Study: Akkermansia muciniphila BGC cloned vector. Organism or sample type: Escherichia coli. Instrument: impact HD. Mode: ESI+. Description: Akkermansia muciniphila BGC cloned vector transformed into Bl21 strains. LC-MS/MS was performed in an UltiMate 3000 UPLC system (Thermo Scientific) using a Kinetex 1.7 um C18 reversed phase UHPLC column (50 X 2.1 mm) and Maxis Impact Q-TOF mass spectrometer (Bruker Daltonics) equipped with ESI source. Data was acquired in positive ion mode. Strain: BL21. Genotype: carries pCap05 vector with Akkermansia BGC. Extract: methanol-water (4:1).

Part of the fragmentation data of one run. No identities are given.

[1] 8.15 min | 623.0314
strong (>30%): 623.0311 540.0066 477.9908
medium (5-30%): 621.4118 620.4434 558.0168 541.0089 475.9970 455.9894 415.9765 413.9769 393.9721 351.9585 331.9487 292.9445 289.9413
weak (<5%): 248.9777 125.9954

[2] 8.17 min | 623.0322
strong (>30%): 623.0314 540.0054
medium (5-30%): 621.4207 620.4421 619.4383 558.0170 541.0116 477.9860 475.9888 455.9871 415.9726 413.9770 393.9709 352.9422 351.9613 336.9498 331.9515 245.9356

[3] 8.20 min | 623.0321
strong (>30%): 623.0318 540.0078
medium (5-30%): 621.4309 620.4412 619.4388 558.0178 541.0101 478.9886 477.9928 475.9935 455.9892 415.9696 413.9774 393.9698 373.9639 351.9630 331.9495 289.9485

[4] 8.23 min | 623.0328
strong (>30%): 623.0325 540.0049 477.9872
medium (5-30%): 621.4055 620.4412 558.0169 541.0024 478.9931 475.9929 455.9860 415.9736 413.9745 395.9636 393.9727 351.9600 331.9542 291.9361 289.9395

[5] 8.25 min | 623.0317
strong (>30%): 623.0323 558.0181 540.0044 477.9873
medium (5-30%): 620.4447 541.0157 478.9911 475.9941 457.9780 455.9891 415.9694 413.9738 393.9705 391.9784 351.9656 331.9532 289.9435 269.9376

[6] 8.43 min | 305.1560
strong (>30%): 305.1571
medium (5-30%): 303.1399

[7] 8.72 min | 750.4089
strong (>30%): 711.3839 710.3846 709.3806
medium (5-30%): 712.3847
weak (<5%): 709.1499 693.3456

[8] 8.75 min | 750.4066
strong (>30%): 711.3834 710.3817 709.3819
medium (5-30%): 712.3788
weak (<5%): 713.3823 685.4394 663.4518

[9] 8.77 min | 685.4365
strong (>30%): 685.4359
weak (<5%): 543.4423 522.4524 521.4641 164.0081

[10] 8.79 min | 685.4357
strong (>30%): 685.4351
weak (<5%): 641.4175 544.4407 543.4354 522.4594 521.4553 164.0076 120.9663

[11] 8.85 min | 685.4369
strong (>30%): 685.4370 150.0550
medium (5-30%): 521.4584 164.0077
weak (<5%): 683.5521 641.4153 544.4345 543.4434 522.4531 286.1797 190.0866 163.1504 151.0561 149.1341 137.1326 120.9678 109.1000 81.0718

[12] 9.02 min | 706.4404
strong (>30%): 706.4424
medium (5-30%): 569.4544 547.4754 413.2090 273.1799 185.9905 167.9806 164.0077 162.0499
weak (<5%): 226.9556
